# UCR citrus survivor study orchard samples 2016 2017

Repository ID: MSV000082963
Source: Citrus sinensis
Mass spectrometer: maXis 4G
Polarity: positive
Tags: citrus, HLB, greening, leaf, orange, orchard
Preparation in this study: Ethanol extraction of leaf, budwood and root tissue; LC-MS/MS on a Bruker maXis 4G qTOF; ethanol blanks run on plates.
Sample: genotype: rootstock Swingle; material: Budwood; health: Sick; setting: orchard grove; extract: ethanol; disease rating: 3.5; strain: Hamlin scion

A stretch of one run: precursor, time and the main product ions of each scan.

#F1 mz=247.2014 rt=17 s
#m/z  I(rel)
104.1070  1.000
105.1087  0.045
131.0915  0.080
138.0574  0.041
162.0280  0.033
174.0357  0.041
210.1096  0.031
228.0497  0.068
230.1131  0.035
247.1995  0.249

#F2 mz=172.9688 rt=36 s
#m/z  I(rel)
84.9560  0.223
125.9908  0.135
143.9946  0.207
145.0382  0.103
150.0135  0.411
162.0085  0.357
162.0353  0.417
165.0349  0.107
170.0455  0.204
171.0411  1.000

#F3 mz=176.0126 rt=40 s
#m/z  I(rel)
93.9621  0.254
106.9915  0.188
132.9947  0.181
147.0104  0.319
147.0418  0.203
149.0091  0.196
158.0042  0.703
160.0394  0.217
170.0397  0.290
176.0135  1.000

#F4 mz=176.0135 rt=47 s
#m/z  I(rel)
84.9602  0.417
106.9926  0.220
116.9622  0.268
125.0027  0.220
146.9610  0.220
150.0162  0.268
156.9658  0.244
158.0061  1.000
159.0027  0.299
176.0142  0.354

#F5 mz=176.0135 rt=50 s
#m/z  I(rel)
125.0042  0.364
127.0017  0.386
130.0642  0.330
145.0232  0.318
145.9990  0.375
156.9624  0.455
158.1366  0.330
159.0205  0.375
172.9743  0.386
176.0110  1.000

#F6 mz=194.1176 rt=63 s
#m/z  I(rel)
107.0545  0.064
136.9514  0.057
143.0829  0.053
158.9679  0.062
161.0382  0.132
178.9490  0.073
180.0505  0.062
182.0502  0.068
186.0595  0.055
194.1150  1.000

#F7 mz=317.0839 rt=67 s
#m/z  I(rel)
105.0332  1.000
106.0368  0.144
129.0176  0.061
147.0224  0.110
149.0601  0.254
150.0624  0.088
153.0536  0.080
195.0646  0.134
234.9876  0.078
297.0636  0.120

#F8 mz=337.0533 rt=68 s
#m/z  I(rel)
84.0805  0.014
105.0321  0.041
169.0316  0.012
187.0249  0.019
201.0695  0.014
235.0734  0.012
314.9207  0.047
319.0448  0.012
320.0475  0.020
337.0534  1.000

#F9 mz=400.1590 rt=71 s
#m/z  I(rel)
105.0331  0.219
121.0651  0.523
155.0611  0.155
177.0560  0.189
197.0100  0.142
249.0007  0.185
257.0385  0.163
321.9951  0.163
398.2782  0.146
400.1643  1.000

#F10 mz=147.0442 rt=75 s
#m/z  I(rel)
74.9505  0.052
82.9828  0.079
84.0790  0.048
97.0060  0.050
119.0433  0.064
122.0202  0.064
130.0069  0.122
147.0427  1.000

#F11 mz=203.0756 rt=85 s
#m/z  I(rel)
121.0236  0.167
130.0596  0.172
141.0656  0.132
146.0237  0.190
158.0614  1.000
176.0692  0.316
177.0487  0.213
186.0554  0.724
187.0585  0.161
200.0635  0.201

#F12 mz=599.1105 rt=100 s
#m/z  I(rel)
134.0924  0.090
145.0312  0.180
176.9748  0.090
177.0558  1.000
178.0567  0.140
208.0707  0.135
282.0921  0.102
327.1288  0.100
338.1090  0.172
406.0634  0.132
